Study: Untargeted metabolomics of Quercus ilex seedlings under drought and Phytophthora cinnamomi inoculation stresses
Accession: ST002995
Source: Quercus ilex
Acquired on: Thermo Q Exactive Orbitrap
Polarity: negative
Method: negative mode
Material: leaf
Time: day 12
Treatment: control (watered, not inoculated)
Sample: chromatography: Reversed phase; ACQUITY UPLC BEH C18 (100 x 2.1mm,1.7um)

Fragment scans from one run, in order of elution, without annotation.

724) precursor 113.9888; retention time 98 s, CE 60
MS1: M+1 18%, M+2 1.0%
68.9958 100
69.9992 95
113.9889 5

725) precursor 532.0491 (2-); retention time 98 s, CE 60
91.4591 48
123.0092 21
125.0244 32
145.0298 30
163.0401 16
191.0348 16
201.0194 19
203.0355 19
229.0141 27
231.0300 31
245.0090 16
248.0330 17
249.0404 51
257.0098 17
273.0057 24
274.0119 19
275.0201 68
300.9991 100

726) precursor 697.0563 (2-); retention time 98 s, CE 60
123.0091 33
125.0243 23
137.0247 21
145.0295 15
161.0251 20
173.0243 13
203.0353 14
229.0139 14
248.0330 13
249.0410 13
274.0110 12
275.0195 46
289.0717 13
297.0022 14
299.9914 31
300.9991 100
322.9804 18
425.0163 23

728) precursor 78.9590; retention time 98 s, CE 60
62.9642 1
78.9591 100

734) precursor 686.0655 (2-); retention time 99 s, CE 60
95.0140 32
109.0295 29
123.0089 43
123.0453 29
125.0245 51
137.0246 34
145.0296 29
229.0145 29
245.0091 26
245.0821 23
249.0404 37
273.0042 23
275.0199 71
289.0724 60
299.9913 30
300.9991 100
467.0260 52
493.0058 38

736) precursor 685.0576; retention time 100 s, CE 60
85.0296 58
87.0088 100
95.0141 84
117.0347 41
125.0247 66
139.8313 44
168.0939 44
275.0213 47
280.0946 40
300.9991 87

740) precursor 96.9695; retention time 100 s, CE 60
78.9591 100
96.9697 9

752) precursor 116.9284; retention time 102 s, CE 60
73.0296 3
99.9259 90
116.9286 100

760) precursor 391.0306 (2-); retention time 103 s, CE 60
78.9594 23
95.0142 21
107.0135 24
123.0093 24
124.0167 23
125.0245 55
135.0457 33
145.0305 41
169.0145 67
173.0236 25
185.0249 22
201.0195 27
229.0147 52
257.0093 28
275.0207 53
301.0000 100
391.0359 29
554.7943 21

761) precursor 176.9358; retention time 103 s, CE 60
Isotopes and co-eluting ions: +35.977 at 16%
78.9591 100
158.9257 9
176.9361 6

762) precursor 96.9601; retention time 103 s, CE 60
78.9591 100
96.9602 4

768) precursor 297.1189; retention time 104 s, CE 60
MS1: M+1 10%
56.9312 17
61.0148 18
78.9590 100
102.9179 22
114.9712 20
119.0682 20

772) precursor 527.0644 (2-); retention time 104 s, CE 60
91.4616 29
109.0296 19
121.0297 14
123.0455 24
125.0241 15
137.0244 20
151.0399 17
229.0139 20
245.0818 18
275.0216 34
289.0728 36
299.0203 27
300.9984 100
343.0098 25
421.0423 24
482.1591 14
534.4660 14
979.8662 14

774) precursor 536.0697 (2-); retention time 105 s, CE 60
109.0291 8
123.0089 8
123.0455 8
125.0242 10
145.0298 14
173.0236 12
185.0247 8
201.0193 7
203.0354 10
229.0144 19
249.0408 16
257.0097 11
275.0195 28
283.9964 9
289.0739 8
299.9911 13
300.9990 100
302.0024 8

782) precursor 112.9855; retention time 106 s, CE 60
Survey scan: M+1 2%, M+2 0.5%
68.9958 100
112.9856 3

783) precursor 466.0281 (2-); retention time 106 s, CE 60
123.0090 15
124.0166 13
125.0248 24
145.0297 28
163.0402 15
169.0145 13
173.0248 16
189.0202 13
201.0195 23
229.0136 28
245.0086 14
249.0407 15
257.0098 17
273.0038 24
274.0134 14
275.0201 45
299.9919 18
300.9987 100

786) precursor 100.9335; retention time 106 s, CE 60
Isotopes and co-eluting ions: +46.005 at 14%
59.0137 2
73.0296 3
83.9309 18
100.9337 100

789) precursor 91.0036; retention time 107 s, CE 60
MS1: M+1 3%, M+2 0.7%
52.8619 90
57.8025 99
60.2429 86
77.6636 100

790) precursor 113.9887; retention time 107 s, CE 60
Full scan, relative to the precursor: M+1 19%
68.9958 100
69.9992 96
113.9890 5

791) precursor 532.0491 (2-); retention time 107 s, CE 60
117.0347 17
123.0088 18
125.0246 27
145.0297 27
147.0453 16
163.0403 18
173.0245 22
175.0401 23
191.0357 17
201.0195 24
203.0354 31
229.0144 34
231.0294 31
245.0094 18
249.0404 77
273.0040 17
275.0204 59
300.9990 100

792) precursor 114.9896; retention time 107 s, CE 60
68.9958 100
69.9991 3
78.9593 5
97.9314 16
114.9902 3

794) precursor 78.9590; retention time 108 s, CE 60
62.9641 1
78.9591 100

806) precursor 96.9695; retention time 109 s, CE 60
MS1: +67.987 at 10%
78.9591 100
96.9697 9

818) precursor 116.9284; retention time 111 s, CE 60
73.0296 3
99.9259 96
116.9286 100

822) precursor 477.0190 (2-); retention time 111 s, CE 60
67.2529 6
125.0245 8
145.0299 12
173.0248 13
185.0248 10
201.0214 9
228.0070 11
229.0135 16
275.0202 25
293.6045 8
297.0017 12
299.9910 34
300.9991 100
322.9814 32
452.9903 14
467.0294 9
613.7986 9

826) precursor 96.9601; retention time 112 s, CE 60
78.9591 100
96.9602 4

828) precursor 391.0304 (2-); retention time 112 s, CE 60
95.0141 16
117.0343 19
123.0089 20
124.0169 14
125.0245 35
134.0375 15
135.0455 29
145.0296 26
147.0446 15
169.0146 30
173.0240 14
201.0202 14
203.0353 17
229.0143 31
257.0089 18
275.0204 57
300.9987 100
391.0296 14

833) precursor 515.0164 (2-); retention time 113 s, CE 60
78.9592 54
91.4599 48
96.9698 18
125.0245 22
133.0301 15
145.0296 26
169.0141 20
173.0245 16
229.0143 19
245.0088 15
249.0408 20
257.0087 14
273.0040 20
274.0126 23
275.0201 59
300.9992 100
457.0215 19
466.0257 22

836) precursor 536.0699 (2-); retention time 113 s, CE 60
123.0455 6
145.0296 10
161.0243 5
173.0244 9
185.0247 7
201.0199 9
203.0356 9
229.0151 11
249.0410 14
257.0099 6
275.0197 23
283.9971 6
289.0718 8
299.9916 8
300.9991 100
302.0038 6
421.0418 5
783.0665 5

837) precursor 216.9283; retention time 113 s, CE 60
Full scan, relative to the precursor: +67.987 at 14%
78.9591 100
96.9605 7
96.9697 48

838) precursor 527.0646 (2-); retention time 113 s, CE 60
78.9590 14
109.0296 20
123.0451 24
137.0248 22
145.0298 15
151.0406 15
159.0450 15
173.0246 20
229.0147 21
245.0816 16
275.0198 33
289.0723 27
299.0204 21
299.9921 21
300.9998 100
315.0157 22
343.0089 29
421.0434 17

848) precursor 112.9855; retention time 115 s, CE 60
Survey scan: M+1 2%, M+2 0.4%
68.9958 100
112.9857 3

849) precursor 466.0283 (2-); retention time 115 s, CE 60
117.0347 15
123.0089 11
125.0246 17
145.0298 24
163.0411 12
169.0145 16
173.0244 19
189.0200 11
201.0192 15
203.0354 11
217.0143 13
229.0139 24
245.0101 15
249.0409 13
257.0095 14
273.0040 15
275.0202 47
300.9989 100

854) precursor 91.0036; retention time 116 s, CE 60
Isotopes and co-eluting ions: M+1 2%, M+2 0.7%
52.9714 91
88.0209 100

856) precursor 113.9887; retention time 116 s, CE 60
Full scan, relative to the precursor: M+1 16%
68.9958 100
69.9992 94
113.9890 4

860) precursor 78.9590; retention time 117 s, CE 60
62.9641 1
78.9591 100

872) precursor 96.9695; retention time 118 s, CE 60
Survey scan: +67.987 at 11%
78.9591 100
96.9698 9

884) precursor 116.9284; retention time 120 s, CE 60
73.0295 2
99.9259 91
116.9287 100

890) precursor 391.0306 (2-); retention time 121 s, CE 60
95.0140 15
117.0346 14
123.0089 18
124.0167 25
125.0245 35
133.0294 12
145.0298 30
147.0459 12
161.0241 14
169.0145 37
173.0247 22
185.0243 16
201.0194 22
229.0145 29
257.0094 17
275.0202 55
300.9993 100
391.0303 23

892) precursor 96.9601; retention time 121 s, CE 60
78.9591 100
96.9602 4

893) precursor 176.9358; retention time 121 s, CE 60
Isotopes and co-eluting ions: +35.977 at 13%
78.9592 100
158.9255 10
176.9361 5

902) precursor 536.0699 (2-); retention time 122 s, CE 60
109.0294 5
123.0453 6
125.0245 5
145.0298 10
151.0402 5
173.0246 8
201.0186 7
203.0355 7
229.0142 12
249.0406 13
257.0089 6
275.0200 22
283.9962 8
289.0722 7
299.9915 7
300.9991 100
302.0016 6
421.0405 5

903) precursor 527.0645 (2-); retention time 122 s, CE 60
109.0297 33
123.0451 32
125.0247 25
137.0252 27
145.0299 20
173.0243 17
185.0247 15
229.0147 26
245.0826 19
257.0105 17
275.0203 37
289.0719 51
299.0203 26
299.9920 20
300.9992 100
315.0163 29
343.0092 29
421.0415 21

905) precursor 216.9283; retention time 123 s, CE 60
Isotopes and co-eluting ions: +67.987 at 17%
78.9592 100
96.9605 8
96.9697 50
198.9195 2

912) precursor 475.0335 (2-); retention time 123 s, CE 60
95.0138 43
123.0090 54
125.0242 28
145.0296 24
169.0152 20
175.0393 16
190.5101 18
191.0351 18
201.0189 18
209.0183 18
229.0141 34
270.6989 17
275.0196 47
300.9994 100
362.0252 20
381.5223 24
382.0250 21
391.0318 27

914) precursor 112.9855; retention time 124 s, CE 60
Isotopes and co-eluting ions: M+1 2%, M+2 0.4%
68.9958 100
112.9857 2

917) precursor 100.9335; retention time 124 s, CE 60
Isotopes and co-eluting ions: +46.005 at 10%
59.0138 4
73.0293 5
83.9309 16
100.9337 100

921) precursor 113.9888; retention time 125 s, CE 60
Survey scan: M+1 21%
68.9958 100
69.9992 97
113.9891 4

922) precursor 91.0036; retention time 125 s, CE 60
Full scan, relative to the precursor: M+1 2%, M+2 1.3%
69.7328 100
77.8364 96

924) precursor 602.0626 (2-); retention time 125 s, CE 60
92.8997 19
109.0294 32
123.0457 37
125.0248 27
137.0249 27
145.0300 27
229.0132 28
235.0232 19
249.0413 33
257.0082 20
275.0207 70
289.0740 48
294.5712 18
301.0001 100
301.0305 18
467.0266 39
493.0034 33
598.4870 22

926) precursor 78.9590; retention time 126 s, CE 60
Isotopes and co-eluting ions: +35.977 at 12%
62.9642 1
78.9591 100

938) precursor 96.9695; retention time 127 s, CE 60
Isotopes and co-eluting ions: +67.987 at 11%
78.9591 100
96.9698 9

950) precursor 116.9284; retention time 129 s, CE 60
59.0139 9
73.0296 2
99.9259 93
116.9286 100

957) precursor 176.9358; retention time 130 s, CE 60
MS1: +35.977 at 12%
78.9591 100
158.9256 9
176.9360 6

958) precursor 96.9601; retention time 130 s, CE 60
78.9591 100
96.9602 4

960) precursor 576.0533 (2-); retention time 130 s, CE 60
109.0294 20
123.0457 24
125.0244 23
137.0244 16
145.0290 16
151.0401 24
173.0253 17
229.0151 28
245.0092 20
275.0200 48
289.0720 46
299.0201 25
299.9938 20
301.0003 100
315.0157 20
343.0072 28
382.0257 31
421.0419 29

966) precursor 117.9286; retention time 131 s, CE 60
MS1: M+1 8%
59.0138 4
100.9260 84
117.9288 100

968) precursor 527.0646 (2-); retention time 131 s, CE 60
109.0296 26
123.0452 27
125.0244 19
137.0243 18
145.0301 15
151.0402 15
187.0406 14
203.0717 15
229.0145 17
245.0821 17
275.0205 34
289.0727 49
299.0197 27
299.9930 20
300.9991 100
315.0150 22
343.0092 30
421.0432 22

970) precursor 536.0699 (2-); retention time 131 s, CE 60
91.4614 14
109.0293 6
123.0452 8
145.0303 8
151.0400 6
173.0249 9
185.0251 6
201.0195 7
203.0349 6
229.0130 16
249.0416 11
257.0088 6
275.0202 20
283.9969 7
289.0712 8
299.9917 7
300.9991 100
302.0041 9

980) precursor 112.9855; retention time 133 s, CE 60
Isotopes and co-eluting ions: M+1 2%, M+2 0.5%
68.9958 100
112.9857 3
